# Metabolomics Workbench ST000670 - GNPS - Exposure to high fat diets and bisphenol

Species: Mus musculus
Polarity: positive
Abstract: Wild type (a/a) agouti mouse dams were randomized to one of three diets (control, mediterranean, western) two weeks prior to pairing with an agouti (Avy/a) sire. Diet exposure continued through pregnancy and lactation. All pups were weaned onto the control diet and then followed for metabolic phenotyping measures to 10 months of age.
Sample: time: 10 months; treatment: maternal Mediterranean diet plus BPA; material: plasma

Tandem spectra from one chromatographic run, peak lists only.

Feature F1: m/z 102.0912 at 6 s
BIG PEAKS [>30%]: [60.043, 60.079]

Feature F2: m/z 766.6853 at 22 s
BIG PEAKS [>30%]: [136.941, 260.927, 292.876, 294.873, 316.919, 472.858, 488.829, 570.834, 586.805, 668.805]
MID-SIZE PEAKS [5-30%]: [234.920, 308.847, 586.692, 586.858]

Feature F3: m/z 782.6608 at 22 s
BIG PEAKS [>30%]: [292.876, 294.873, 308.848, 316.918, 488.828, 570.829, 586.809]
MID-SIZE PEAKS [5-30%]: [136.939, 234.916, 300.946, 332.895, 472.858, 766.653, 766.793]

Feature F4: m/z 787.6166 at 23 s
BIG PEAKS [>30%]: [292.875, 294.872, 316.920, 586.803, 782.802]
MID-SIZE PEAKS [5-30%]: [136.939, 218.942, 234.916, 270.830, 300.944, 308.850, 705.901, 766.784, 782.619]

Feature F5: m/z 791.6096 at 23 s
BIG PEAKS [>30%]: [136.940, 218.944, 234.917, 292.875, 294.871, 300.945, 316.919, 332.893, 414.896, 496.903, 512.876, 578.899, 595.878, 611.852]

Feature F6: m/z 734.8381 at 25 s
BIG PEAKS [>30%]: [292.874, 300.945, 316.922, 456.881, 464.953, 472.854, 480.927, 546.952, 554.854, 562.929, 570.834, 636.860, 726.935, 734.839]

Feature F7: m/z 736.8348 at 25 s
BIG PEAKS [>30%]: [276.903, 292.876, 294.873, 300.946, 316.920, 456.878, 464.953, 472.861, 546.953, 554.860, 556.849, 726.934, 734.839, 736.831]

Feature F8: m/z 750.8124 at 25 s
BIG PEAKS [>30%]: [136.939, 234.916, 292.874, 294.875, 300.947, 316.921, 472.851, 554.856, 570.834, 652.843, 736.837, 750.809]
MID-SIZE PEAKS [5-30%]: [456.887, 562.932]

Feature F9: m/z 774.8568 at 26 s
BIG PEAKS [>30%]: [316.919, 496.900, 578.900, 594.879, 774.854]
MID-SIZE PEAKS [5-30%]: [136.940, 234.915, 292.876, 300.945, 332.894, 398.923, 480.925, 676.877, 750.810]

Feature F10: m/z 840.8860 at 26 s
BIG PEAKS [>30%]: [218.943, 234.917, 300.944, 316.918, 398.924, 480.922, 496.899, 562.931, 578.903, 594.877, 660.904, 676.879, 774.855, 840.884]

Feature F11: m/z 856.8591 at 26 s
BIG PEAKS [>30%]: [218.943, 300.945, 316.919, 398.921, 480.923, 496.896, 562.926, 578.903, 660.901, 676.881, 758.875, 774.857, 840.882, 856.855]

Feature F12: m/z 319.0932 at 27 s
BIG PEAKS [>30%]: [319.093]
MID-SIZE PEAKS [5-30%]: [136.940, 138.938, 188.069, 220.941]
SMALL PEAKS [<5%]: [94.930, 160.074, 168.945, 176.066, 218.941, 226.176, 236.915, 244.132, 274.906]

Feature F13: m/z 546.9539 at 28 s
BIG PEAKS [>30%]: [136.938, 218.944, 234.916, 284.972, 300.946, 316.919, 332.894, 382.946, 464.956, 465.254, 480.919, 513.151, 546.950]
MID-SIZE PEAKS [5-30%]: [481.268]

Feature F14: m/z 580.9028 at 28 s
BIG PEAKS [>30%]: [136.938, 218.942, 300.945, 316.919, 422.881, 464.955, 480.918, 480.937, 520.856, 562.930, 563.242, 563.335, 578.892, 579.345]

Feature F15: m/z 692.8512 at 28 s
BIG PEAKS [>30%]: [316.918, 409.162, 425.136, 578.916, 579.337]
MID-SIZE PEAKS [5-30%]: [496.908, 562.919, 594.889, 595.278, 595.312, 595.335, 601.208, 661.078, 661.394]

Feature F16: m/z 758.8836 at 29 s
BIG PEAKS [>30%]: [425.138, 563.245, 581.335]
MID-SIZE PEAKS [5-30%]: [136.935, 234.911, 398.914, 512.897, 579.363, 595.352, 633.144, 692.464, 692.893, 693.303, 758.882]

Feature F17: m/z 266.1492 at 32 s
BIG PEAKS [>30%]: [228.196, 266.152]
MID-SIZE PEAKS [5-30%]: [175.148, 193.161, 211.171, 249.075]
SMALL PEAKS [<5%]: [133.066, 135.081, 157.012, 229.180, 231.099, 248.169, 249.114, 249.153]

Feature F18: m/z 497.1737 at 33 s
BIG PEAKS [>30%]: [456.170]
MID-SIZE PEAKS [5-30%]: [437.191, 497.175]

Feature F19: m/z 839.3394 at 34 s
BIG PEAKS [>30%]: [453.168]
MID-SIZE PEAKS [5-30%]: [425.137, 839.339]

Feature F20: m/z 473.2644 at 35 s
BIG PEAKS [>30%]: [59.063, 415.211, 460.267, 473.264]
SMALL PEAKS [<5%]: [119.086, 135.079, 281.136]

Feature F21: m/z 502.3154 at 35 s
BIG PEAKS [>30%]: [88.113, 502.314]
MID-SIZE PEAKS [5-30%]: [473.263]
SMALL PEAKS [<5%]: [88.076, 415.210]

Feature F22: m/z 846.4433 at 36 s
BIG PEAKS [>30%]: [415.210, 432.237]
MID-SIZE PEAKS [5-30%]: [119.086, 281.138, 846.439]
SMALL PEAKS [<5%]: [135.081]

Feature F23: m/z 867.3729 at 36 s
BIG PEAKS [>30%]: [453.165]
MID-SIZE PEAKS [5-30%]: [451.722, 454.058, 454.078, 454.243, 454.379, 454.409, 454.554, 454.720, 454.880, 455.056, 867.364]

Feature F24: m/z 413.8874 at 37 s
BIG PEAKS [>30%]: [397.202]
MID-SIZE PEAKS [5-30%]: [155.066, 177.110, 209.078, 255.123, 263.099, 263.134]

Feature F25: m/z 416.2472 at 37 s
BIG PEAKS [>30%]: [119.086, 120.089]
MID-SIZE PEAKS [5-30%]: [135.080]

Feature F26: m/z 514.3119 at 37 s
BIG PEAKS [>30%]: [416.214, 417.215, 514.316]
MID-SIZE PEAKS [5-30%]: [100.112, 119.085, 120.089, 135.080, 415.212, 417.255]

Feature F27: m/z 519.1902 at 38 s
BIG PEAKS [>30%]: [437.194, 516.332]
MID-SIZE PEAKS [5-30%]: [416.214, 417.218, 417.256, 459.178, 514.182, 514.318, 519.191]

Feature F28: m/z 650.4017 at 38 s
BIG PEAKS [>30%]: [437.191, 516.335, 650.397]
MID-SIZE PEAKS [5-30%]: [219.173, 236.148, 415.208, 417.216, 453.167, 454.164, 514.313, 519.202, 519.323]
SMALL PEAKS [<5%]: [514.177]

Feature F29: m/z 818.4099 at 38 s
BIG PEAKS [>30%]: [415.212, 432.236]
MID-SIZE PEAKS [5-30%]: [119.085, 135.079, 219.174, 281.136, 387.182, 404.210, 437.194, 454.170, 516.331, 519.327, 650.405, 818.421]

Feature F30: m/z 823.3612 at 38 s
BIG PEAKS [>30%]: [415.212, 432.238, 437.192]
MID-SIZE PEAKS [5-30%]: [281.139, 387.182, 404.207, 409.162, 453.168, 516.328, 818.406, 823.372]
